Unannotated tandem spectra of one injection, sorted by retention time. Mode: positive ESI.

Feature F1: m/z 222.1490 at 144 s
  Ion m/z     int %
===================
   91.054         2
   98.060         1
  105.070         1
  107.086        12
  116.071        19
  178.123         1
  204.102         1
  222.149       100

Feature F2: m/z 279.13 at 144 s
  Ion m/z     int %
===================
   87.044         5
  105.070         5
  124.076         6
  136.076         5
  145.101         5
  147.081         5
  149.024        48
  162.091         5
  163.087         6
  177.103         5
  190.123         7
  193.099         6
  216.102        13
  217.098        12
  217.134        13
  219.056        27
  219.114         6
  233.092         6
  233.131        23
  234.113         6
  235.144        18
  243.078         4
  243.113        12
  244.096        11
  247.108         7
  261.087        21
  261.124       100
  262.107        21

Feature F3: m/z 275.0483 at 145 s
  Ion m/z     int %
===================
  194.084         4
  195.092         1
  211.086         2
  217.104         1
  226.074         2
  229.133         2
  257.128         5
  275.048       100

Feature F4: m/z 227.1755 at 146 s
  Ion m/z     int %
===================
   79.054         2
   86.097         1
   96.081        20
   97.065         1
  100.112        14
  113.107         3
  114.091        14
  115.075         1
  126.055         1
  182.118         1
  209.133         1
  209.165        24
  227.176       100

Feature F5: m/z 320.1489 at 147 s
  Ion m/z     int %
===================
   96.081         1
  109.065         1
  110.060         1
  120.045         1
  180.102         1
  193.085         1
  195.116         1
  202.123         6
  206.050         5
  208.133         1
  230.117         2
  230.154        40
  240.138         3
  240.160         1
  256.132         1
  258.149        19
  259.147         1
  274.110         1
  274.146         1
  275.099         1
  276.160         6
  288.140         1
  302.115         1
  302.144         2
  302.176         1
  303.101         1
  303.135         1
  320.149       100

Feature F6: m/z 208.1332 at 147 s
  Ion m/z     int %
===================
   84.960         1
   91.054         1
   97.065         1
  115.075         1
  149.060         5
  151.075         5
  161.084         1
  162.055         1
  162.091         3
  162.127         1
  163.039         3
  164.070         1
  164.084         2
  165.091        30
  176.070         1
  176.107         3
  177.091         3
  179.107        13
  180.102         2
  184.969         2
  190.050         2
  190.087         6
  190.105         1
  190.122         7
  191.089         1
  191.105         1
  193.110         2
  208.133       100

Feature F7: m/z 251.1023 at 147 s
  Ion m/z     int %
===================
   88.039        20
  117.091        14
  140.070         1
  146.060       100
  152.070         1
  175.133         2
  191.106         1
  205.099         2
  205.134         3
  206.081         1
  206.118         2
  207.113         1
  215.082         7
  216.067         1
  223.108         1
  233.092        11
  233.129        10
  234.113         4
  251.103        25

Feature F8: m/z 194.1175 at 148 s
  Ion m/z     int %
===================
  106.065         1
  107.049         3
  121.065         2
  122.060         1
  124.051         5
  135.044        46
  141.971         1
  142.061         1
  148.075         2
  148.112         3
  149.060         7
  149.071         1
  150.092         1
  151.097         1
  152.071         1
  162.091         1
  166.086         2
  167.056         1
  167.968         1
  170.973         1
  176.035         1
  176.071         4
  176.107        10
  176.143         1
  194.117       100

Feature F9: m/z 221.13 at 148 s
  Ion m/z     int %
===================
   87.044         1
   89.060         1
  120.081         1
  132.021         2
  146.084         6
  159.091         1
  163.087         2
  164.094         2
  175.087         1
  175.123        15
  176.107         2
  177.103         1
  177.138         1
  188.094         2
  193.061         1
  193.098         1
  193.133         3
  203.081         2
  203.118        40
  204.103         1
  221.128       100

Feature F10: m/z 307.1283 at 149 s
  Ion m/z     int %
===================
   85.029         2
   97.065         2
  115.075         4
  121.065         2
  122.060         2
  127.039         1
  140.070         2
  157.102         1
  159.117         1
  161.095         1
  201.091         1
  218.118         1
  243.113         4
  244.096         1
  245.091         1
  245.128         6
  246.112         2
  261.125         7
  262.108         3
  263.139         4
  271.106         4
  272.092         1
  275.103         2
  289.082         8
  289.118        35
  289.154         5
  290.103         4
  307.129       100

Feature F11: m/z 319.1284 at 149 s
  Ion m/z     int %
===================
  107.085         1
  129.018         9
  133.101         1
  143.033         2
  145.065         1
  157.101         2
  172.076         1
  180.103         7
  185.081         6
  191.081         2
  227.107         2
  241.096         3
  242.106         1
  255.113         2
  257.130         1
  258.149         2
  259.108        13
  273.085         1
  273.121         4
  275.102         2
  275.138         4
  275.173         1
  283.106         2
  287.101         2
  301.080         4
  301.118        32
  301.152         4
  319.129       100

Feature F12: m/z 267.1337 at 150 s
  Ion m/z     int %
===================
   75.044         6
  103.039         2
  105.070         2
  112.076         2
  117.091         8
  133.086         4
  138.092         3
  159.080         2
  166.087         2
  166.122         4
  177.139         2
  179.082         5
  203.118         5
  204.103         2
  205.134         6
  206.118         2
  207.114         2
  208.097         2
  221.130         8
  222.113         5
  231.113        11
  232.096         2
  235.106         5
  249.090         6
  249.123        37
  249.161         4
  250.107         9
  267.134       100

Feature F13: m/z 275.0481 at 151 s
  Ion m/z     int %
===================
  194.084         3
  195.092         1
  217.105         2
  226.074         1
  257.092         1
  257.130         2
  275.048       100

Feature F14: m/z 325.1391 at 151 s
  Ion m/z     int %
===================
  124.076        10
  140.071        10
  147.081         4
  153.055         6
  163.075         5
  173.096         5
  187.076         4
  191.070         6
  208.134         4
  215.106         6
  218.118         9
  234.113         7
  235.145         6
  244.097         6
  246.114         6
  261.122        10
  262.107        11
  263.139        10
  265.117         9
  279.099         6
  279.134        27
  280.118         8
  289.117        16
  290.102         7
  307.091        11
  307.128        56
  308.110        16
  325.140       100

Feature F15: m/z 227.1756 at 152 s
  Ion m/z     int %
===================
   79.054         2
   96.081        21
   97.065         1
  100.112         6
  113.107         4
  114.091        13
  115.076         1
  209.165        25
  227.176       100

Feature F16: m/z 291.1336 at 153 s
  Ion m/z     int %
===================
  139.059         2
  157.084       100
  191.081         2
  229.134         2
  245.094         1
  245.130         5
  247.108         1
  247.145         3
  273.087         4
  273.123        13
  273.156         1
  274.108         2
  291.134        58

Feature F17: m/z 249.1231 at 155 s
  Ion m/z     int %
===================
   97.065         1
  115.075         2
  161.097         1
  163.087         1
  164.095         1
  188.094         1
  189.103         1
  203.082         1
  203.119         3
  204.102         1
  216.090         1
  231.076         1
  231.113        15
  231.148         3
  249.123       100

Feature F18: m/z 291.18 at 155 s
  Ion m/z     int %
===================
  138.055         1
  139.059         1
  157.084       100
  191.082         1
  229.134         2
  245.128         4
  259.113         2
  273.088         2
  273.123        13

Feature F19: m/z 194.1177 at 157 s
  Ion m/z     int %
===================
  107.049         2
  121.028         1
  121.065         1
  135.044        39
  136.076         1
  148.040         1
  148.076         2
  149.060         4
  149.957         1
  150.092         1
  162.091         1
  166.086         1
  170.974         1
  176.070         5
  176.107         5
  181.074         1
  194.118       100

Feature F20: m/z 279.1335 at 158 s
  Ion m/z     int %
===================
   95.049         1
  105.070         1
  116.071         2
  119.086         1
  143.085         1
  147.091        13
  149.023        12
  163.075         1
  163.087         5
  187.075         1
  188.094         2
  190.086         1
  192.101         1
  216.102         4
  219.057         6
  219.077         2
  229.097         5
  233.095         2
  233.129         9
  234.113         4
  235.145         4
  244.096         2
  247.108        28
  261.087         5
  261.123        23
  262.071         1
  262.107         5
  279.134       100

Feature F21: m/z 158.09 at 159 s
  Ion m/z     int %
===================
   78.997        11
   87.044         2
   97.008        44
   98.060         1
  106.992        46
  112.112         1
  125.003       100
  130.008         1
  140.107         6
  158.086        17

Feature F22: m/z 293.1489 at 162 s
  Ion m/z     int %
===================
   83.049         1
  124.076         2
  125.060         2
  136.076         2
  137.060         1
  145.101         1
  157.086        10
  173.096         1
  176.107         1
  190.086         1
  204.102         2
  216.124         4
  230.081         2
  230.117         1
  231.113         2
  231.149         2
  233.093         3
  233.129         1
  247.107         4
  247.145         7
  248.093         1
  248.127         1
  249.160         1
  261.124         2
  275.102         7
  275.139        20
  276.123         2
  293.150       100

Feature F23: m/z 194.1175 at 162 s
  Ion m/z     int %
===================
  107.049         3
  121.065         2
  135.044        36
  136.076         2
  137.083         2
  138.092         1
  142.061         1
  148.076         1
  148.112         1
  149.060         3
  152.071         1
  162.092         2
  166.086         1
  170.973         1
  176.070         3
  176.107         4
  176.144         1
  181.060         1
  194.118       100

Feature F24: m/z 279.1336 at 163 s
  Ion m/z     int %
===================
   87.044         1
  119.085         1
  120.081         1
  145.101         1
  147.092        27
  149.023         8
  161.096         1
  163.087        29
  173.095         1
  181.098         1
  187.075         1
  216.103         1
  217.097         2
  217.134         3
  219.057         6
  219.076         1
  219.113         3
  233.130         5
  234.112         4
  235.144         3
  243.113         3
  244.096         1
  247.109         5
  261.089         7
  261.123        22
  261.158         2
  262.107         6
  279.134       100

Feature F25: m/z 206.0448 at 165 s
  Ion m/z     int %
===================
  115.076         2
  132.044         5
  178.050        96
  188.107        20
  206.045       100

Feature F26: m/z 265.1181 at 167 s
  Ion m/z     int %
===================
   91.054         1
  119.085         1
  120.081         1
  131.086         1
  145.101         1
  147.080         1
  166.109        11
  174.092         1
  176.107         1
  178.087         1
  192.103         1
  201.103         3
  202.086         2
  203.119         5
  204.103         1
  219.115         5
  219.150         1
  220.097         3
  221.129         7
  229.098        29
  229.134         2
  230.081         7
  237.159         1
  247.108        59
  247.144        13
  248.091        16
  248.128         3
  265.119       100

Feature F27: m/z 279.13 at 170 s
  Ion m/z     int %
===================
   87.044         2
  107.086         1
  122.060         2
  124.076         4
  147.092        45
  149.023        11
  159.080         2
  173.096         3
  188.107         2
  190.123         2
  205.085         1
  216.102         5
  217.134         5
  219.057         5
  219.113         2
  233.079         2
  233.131         6
  234.113         3
  235.145         3
  243.113         3
  244.098         4
  247.108         8
  251.139         1
  261.088         5
  261.123        25
  261.160         4
  262.107         9
  279.134       100

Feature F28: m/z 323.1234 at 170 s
  Ion m/z     int %
===================
  124.076         4
  138.092         5
  145.101         4
  173.096         6
  188.107         4
  189.091         3
  206.118         6
  213.091         3
  216.102         5
  217.087         4
  232.096         5
  234.113         5
  249.123         5
  259.106         7
  260.091         6
  261.123         8
  263.103         5
  277.118        21
  278.102         6
  279.134         4
  287.100         5
  291.098        17
  291.134         4
  305.112        36
  305.149        12
  306.096         4
  306.137         4
  323.123       100

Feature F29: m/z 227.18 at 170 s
  Ion m/z     int %
===================
   83.086         4
  100.112       100
  117.139         2
  139.086         2
  209.165        31

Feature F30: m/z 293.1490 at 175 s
  Ion m/z     int %
===================
  110.060         2
  122.060         2
  124.076         2
  145.101         2
  152.082         2
  157.101         1
  185.096         1
  187.111         2
  201.089         1
  203.154         3
  205.098         3
  206.118        26
  229.136         1
  230.118         2
  231.114         3
  231.149         9
  247.107         3
  247.144        10
  248.129         2
  249.160         5
  257.090         2
  257.127         2
  261.123         3
  275.103         7
  275.139        23
  276.086         2
  276.124         2
  293.150       100

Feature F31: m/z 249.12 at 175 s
  Ion m/z     int %
===================
   97.065         1
  115.075         2
  152.071         1
  187.087         1
  188.094         4
  203.119         7
  216.090         8
  231.113       100
  249.124        49

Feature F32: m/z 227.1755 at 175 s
  Ion m/z     int %
===================
   83.086         4
  100.112       100
  117.139         2
  139.087         2
  209.165        31
  227.175        41

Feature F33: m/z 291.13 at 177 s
  Ion m/z     int %
===================
   99.044         1
  121.065         1
  124.076         2
  143.086         1
  149.071         2
  157.101         1
  159.117         1
  160.076         2
  171.117         1
  185.096         1
  199.111         2
  202.122         2
  227.120         1
  228.102         1
  229.062         1
  229.134         3
  231.112         4
  245.128        11
  246.113         2
  247.107         3
  247.144         6
  256.097         1
  259.107         3
  273.086         6
  273.123        29
  273.155         2
  274.108         4
  291.134       100

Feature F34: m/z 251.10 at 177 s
  Ion m/z     int %
===================
  110.060         1
  117.091        15
  135.092         3
  136.076         1
  150.078        11
  152.071         2
  155.034         1
  159.080         1
  163.075         2
  164.071         1
  175.134         1
  177.091         1
  186.042         1
  187.050         4
  191.082         1
  204.053         8
  205.061         8
  205.101         1
  205.136         4
  206.118         1
  207.113         2
  215.082        43
  215.116        10
  219.076         1
  233.093        82
  233.129        23
  234.112         2
  251.103       100

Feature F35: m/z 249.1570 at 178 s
  Ion m/z     int %
===================
   99.044         1
  115.075         1
  187.087         1
  188.094         4
  203.118         7
  216.090         8
  231.113       100
  249.158        66

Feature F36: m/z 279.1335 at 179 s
  Ion m/z     int %
===================
   87.044         1
   95.049         2
  105.070         3
  124.076         3
  131.086         2
  145.101         2
  147.091        15
  149.023        12
  163.087         5
  173.097         2
  187.112         2
  188.107         2
  190.123         4
  216.102         4
  217.134         2
  219.057         7
  219.114         5
  233.095         2
  233.131         8
  234.113         4
  235.144         4
  243.113         3
  247.108         6
  261.086         8
  261.123        25
  261.159         5
  262.107         6
  279.134       100

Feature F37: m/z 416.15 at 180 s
  Ion m/z     int %
===================
  205.086        10
  227.106        18
  243.101        10
  245.117        17
  247.096        10
  271.096        23
  273.113        18
  275.091        17
  289.107        28
  299.092        20
  299.126         9
  303.087        11
  307.118        17
  317.102        46
  321.098        17
  335.076        16
  335.113        60
  345.097        27
  345.134        10
  353.085        17
  353.125        28
  363.070        10
  363.108        67
  363.145        15
  381.080        24
  381.118       100
  381.156        14
  399.131        41

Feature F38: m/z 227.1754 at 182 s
  Ion m/z     int %
===================
   83.086         6
  100.112       100
  117.139         1
  135.081         1
  139.087         2
  167.070         1
  181.086         1
  209.165        33
  227.176        45

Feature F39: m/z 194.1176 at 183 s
  Ion m/z     int %
===================
  107.049         2
  120.081         2
  121.065         2
  122.060         5
  135.044        36
  136.076         1
  148.076         2
  149.060         4
  150.092         1
  162.092         3
  166.050         1
  166.086         1
  166.123         3
  170.973         1
  176.071         6
  176.107         5
  176.143         1
  194.118       100

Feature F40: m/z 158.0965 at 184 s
  Ion m/z     int %
===================
   78.997         3
   87.044         2
   95.085         1
   97.008         9
  106.992        11
  125.003        23
  143.073         1
  158.097       100

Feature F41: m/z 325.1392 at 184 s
  Ion m/z     int %
===================
  124.076        16
  136.076        57
  153.102        33
  155.071        11
  161.097         9
  173.096        14
  191.107        10
  215.107         9
  218.118        20
  220.097         8
  234.112        10
  243.101        10
  250.144         8
  261.116        12
  262.107        27
  263.139        10
  265.117         9
  278.139        23
  279.132        23
  280.117        15
  289.114        14
  290.102         9
  293.112        12
  307.085        10
  307.128        70
  307.165        12
  308.112        27
  325.138       100

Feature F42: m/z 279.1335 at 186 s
  Ion m/z     int %
===================
  110.060         2
  131.086         2
  145.101         2
  147.092        38
  149.024        14
  161.096         4
  163.087        10
  173.096         4
  176.107         4
  190.086         2
  190.122         2
  201.090         2
  205.099         2
  215.105         2
  216.102         4
  217.133         4
  219.058         6
  220.989         2
  233.131         7
  234.112         6
  235.144         4
  243.112         2
  247.108         7
  261.087         6
  261.123        27
  261.159         6
  262.106         8
  279.134       100

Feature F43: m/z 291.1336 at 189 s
  Ion m/z     int %
===================
  111.044         1
  121.065         2
  161.108         1
  173.097         1
  174.092         1
  175.111         1
  187.087         4
  189.090         1
  191.083         1
  202.123         2
  203.082         3
  216.090         2
  228.103         3
  230.117         1
  231.113        55
  245.056         1
  245.094         2
  245.131         5
  246.113         4
  255.039         4
  259.108        32
  263.139         3
  273.052         6
  273.087         5
  273.123        16
  273.160         5
  274.104         5
  291.134       100

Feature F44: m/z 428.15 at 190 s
  Ion m/z     int %
===================
   83.049        32
  217.087        12
  227.107        23
  229.123        25
  243.102        12
  255.103        12
  257.118        24
  273.112        14
  283.098        12
  285.112        14
  301.107        36
  319.116        27
  329.101        43
  329.137        20
  346.096        12
  347.114        46
  347.149        18
  357.097        24
  357.136        19
  364.106        28
  365.125        59
  375.106        57
  375.146        21
  393.118       100
  393.163        12
  410.105        12
  411.127        63
  428.152        52

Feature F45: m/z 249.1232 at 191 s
  Ion m/z     int %
===================
   97.065         2
  105.070         1
  113.060         3
  115.076         6
  146.060         1
  159.080         1
  159.117         1
  160.076         1
  161.096         1
  175.075         1
  175.112         1
  177.102         1
  185.108        12
  189.103         1
  203.069         1
  203.104         2
  203.119         4
  204.066         1
  204.102         3
  213.103         4
  217.098         4
  221.129         2
  231.029         3
  231.076         5
  231.113        42
  231.150         3
  232.097         2
  249.124       100

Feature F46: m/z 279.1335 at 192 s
  Ion m/z     int %
===================
   97.065         4
  105.070         3
  124.076         7
  138.091         4
  145.101         4
  147.092       100
  149.024        13
  163.087         5
  173.097         5
  187.112         4
  188.094         3
  188.108         3
  190.123         4
  203.118        22
  216.103         4
  219.056         6
  220.098         3
  233.129        10
  234.112         9
  235.146         4
  243.113         4
  244.098         3
  247.108        60
  261.088         5
  261.124        26
  261.160         4
  262.107         7
  279.134        99

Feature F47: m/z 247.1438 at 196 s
  Ion m/z     int %
===================
   85.028         2
   95.049        11
  107.073         2
  124.087         1
  131.073         1
  132.081         1
  134.096         6
  136.076        33
  160.112         2
  162.092         1
  174.091         1
  174.128         8
  184.112         6
  201.138         2
  202.123        26
  203.118         1
  204.102         2
  212.107         5
  229.063         1
  229.097         1
  229.134         6
  230.118         1
  247.144       100

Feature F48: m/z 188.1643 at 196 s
  Ion m/z     int %
===================
   81.070         1
   85.065         1
   88.076        60
  123.117         7
  132.102         6
  142.123        85
  170.060        13
  170.154         1
  188.165       100

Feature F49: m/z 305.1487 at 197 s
  Ion m/z     int %
===================
  129.018        20
  143.086         1
  157.013         3
  185.081         8
  187.112         1
  199.112         1
  213.092         1
  213.126         1
  230.105         1
  243.077         1
  243.113         1
  245.128        42
  255.112         6
  258.100         2
  259.108         2
  259.140         2
  261.124         2
  269.090         1
  273.123       100
  287.066         3
  287.102         5
  287.139         7
  288.121         1
  305.150        85

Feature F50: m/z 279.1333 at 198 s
  Ion m/z     int %
===================
  124.076         4
  146.084         4
  147.092       100
  149.024         7
  163.087         3
  173.096         2
  175.123         4
  187.112         2
  188.094         7
  203.118        30
  216.102         2
  219.056         3
  229.097         3
  233.130         7
  234.113         4
  235.144         2
  247.069         2
  247.108        61
  261.086         2
  261.123         9
  261.157         2
  262.107         2
  279.134        45

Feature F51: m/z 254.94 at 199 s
  Ion m/z     int %
===================
   95.060        17
  113.017        24
  121.065         2
  123.080         2
  128.040        61
  149.059         4
  163.075         4
  177.090         3
  196.097         7
  209.081         3
  210.113         3
  213.918        41
  219.102         5
  237.125         5
  238.108         4
  239.921       100

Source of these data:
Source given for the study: environmental samples
MS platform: Q Exactive
Preparation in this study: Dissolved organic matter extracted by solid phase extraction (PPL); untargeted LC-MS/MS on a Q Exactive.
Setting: coral reef incubation experiment
Extract: solid phase extraction PPL
Material: coral reef dissolved organic matter (PPL extract)
Title: Coral reef DOM - REACTOME Hawaii 2017
Tags: Coral, Incubation, Marine DOM
